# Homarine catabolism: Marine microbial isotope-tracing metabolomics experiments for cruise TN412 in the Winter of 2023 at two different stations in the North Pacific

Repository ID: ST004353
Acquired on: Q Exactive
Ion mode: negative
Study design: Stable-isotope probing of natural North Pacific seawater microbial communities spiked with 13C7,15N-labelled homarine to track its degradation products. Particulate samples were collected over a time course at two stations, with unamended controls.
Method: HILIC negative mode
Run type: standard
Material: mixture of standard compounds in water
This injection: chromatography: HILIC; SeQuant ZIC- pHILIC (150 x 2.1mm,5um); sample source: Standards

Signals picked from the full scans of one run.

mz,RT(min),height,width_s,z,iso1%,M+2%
131.035,4.86,5.2e5,14,-,-,-
163.062,4.86,5.2e5,16,1,8,-
123.055,4.86,5.1e5,16,-,-,-
118.040,4.86,5.1e5,11,-,-,-
148.051,4.86,4.9e5,16,-,-,-
100.985,4.89,6.7e5,19,-,-,-
65.013,4.90,1.1e6,15,-,-,-
81.045,4.90,6.5e5,16,-,-,-
82.029,4.90,5.1e5,17,-,-,-
82.040,4.92,1.1e6,16,-,-,-
122.967,4.94,8.0e5,13,-,-,-
87.044,5.00,6.3e5,32,-,-,-
122.967,5.03,7.5e5,6,-,-,-
100.985,5.09,6.4e5,5,-,-,-
109.040,5.13,1.2e6,15,-,-,-
82.040,5.13,8.8e5,8,-,-,-
73.028,5.22,6.5e5,6,-,-,-
61.987,5.28,2.4e6,35,-,-,-
122.967,5.30,7.9e5,26,-,-,-
134.046,5.31,4.8e6,21,1,6,-
109.040,5.39,9.8e5,5,1,7,-
126.904,5.47,2.8e7,11,-,-,-
100.984,5.47,6.6e5,15,-,-,-
109.040,5.48,9.8e5,9,-,-,-
73.028,5.57,4.4e6,28,-,-,-
61.987,5.60,2.8e6,10,-,-,-
100.984,5.63,6.1e5,5,-,-,-
122.967,5.66,7.2e5,16,-,-,-
100.984,5.68,6.7e5,15,-,-,-
112.051,5.69,2.1e6,19,-,-,-
109.040,5.74,1.5e6,16,1,6,-
91.029,5.74,1.5e6,17,-,-,-
82.040,5.74,1.2e6,16,-,-,-
65.013,5.74,1.2e6,16,-,-,-
121.051,5.74,6.2e5,25,-,-,-
120.056,5.74,6.1e5,27,-,-,-
107.043,5.74,5.8e5,16,-,-,-
68.013,5.74,5.6e5,16,-,-,-
136.051,5.74,4.9e5,17,-,-,-
132.056,5.80,8.3e5,27,1,11,-
122.966,5.83,6.7e5,5,-,-,-
122.966,5.98,7.3e5,10,-,-,-
61.987,6.00,2.1e6,6,-,-,-
61.987,6.12,2.2e6,6,-,-,-
105.045,6.12,5.9e5,33,-,-,-
122.966,6.16,6.7e5,10,-,-,-
61.987,6.24,2.3e6,8,-,-,-
102.027,6.30,7.3e5,65,-,-,-
122.967,6.33,7.1e5,63,-,-,-
109.040,6.38,1.7e6,25,-,-,-
91.029,6.38,1.5e6,25,-,-,-
82.040,6.38,1.1e6,12,-,-,-
61.987,6.41,2.2e6,5,-,-,-
132.056,6.44,6.4e5,5,-,-,-
61.987,6.50,2.3e6,10,-,-,-
100.984,6.53,6.1e5,43,-,-,-
107.036,6.58,8.5e5,5,-,-,-
61.987,6.62,2.3e6,4,-,-,-
100.985,6.70,5.9e5,83,-,-,-
61.017,6.70,5.8e5,4,-,-,-
61.987,6.82,2.6e6,6,-,-,-
61.987,6.96,2.6e6,15,-,-,-
61.001,7.11,5.1e5,43,-,-,-
109.040,7.13,1.8e6,6,1,6,-
65.013,7.13,1.2e6,6,-,-,-
81.045,7.13,5.6e5,7,-,-,-
110.035,7.13,5.3e5,8,-,-,-
66.009,7.13,5.2e5,18,-,-,-
106.040,7.15,1.0e7,6,1,5,-
107.035,7.15,2.0e6,7,-,-,-
91.029,7.15,1.5e6,6,-,-,-
132.056,7.15,1.2e6,7,-,-,-
82.040,7.15,1.2e6,6,-,-,-
83.013,7.15,9.1e5,18,-,-,-
145.051,7.15,7.8e5,3,-,-,-
120.056,7.15,7.7e5,6,-,-,-
121.051,7.15,7.6e5,4,-,-,-
68.013,7.15,7.1e5,6,-,-,-
136.051,7.15,6.8e5,7,-,-,-
148.051,7.15,5.9e5,5,-,-,-
133.051,7.15,5.5e5,4,-,-,-
163.062,7.15,5.1e5,15,-,-,-
157.051,7.15,5.1e5,6,-,-,-
61.987,7.21,2.7e6,9,-,-,-
166.054,7.21,1.8e6,516,-,-,-
83.013,7.21,1.1e6,27,-,-,-
73.028,7.27,1.4e6,36,-,-,-
91.029,7.33,1.3e6,7,-,-,-
82.040,7.33,7.9e5,7,-,-,-
82.029,7.33,5.7e5,6,-,-,-
100.039,7.35,8.2e5,40,-,-,-
61.987,7.42,2.9e6,8,-,-,-
61.995,7.45,5.9e6,1492,-,-,-
100.970,7.45,5.6e5,5,-,-,-
61.987,7.50,2.9e6,12,-,-,-
107.035,7.53,1.9e6,5,-,-,-
121.051,7.53,5.6e5,6,-,-,-
68.013,7.53,5.5e5,7,-,-,-
136.051,7.53,5.5e5,5,-,-,-
163.062,7.53,5.3e5,6,-,-,-
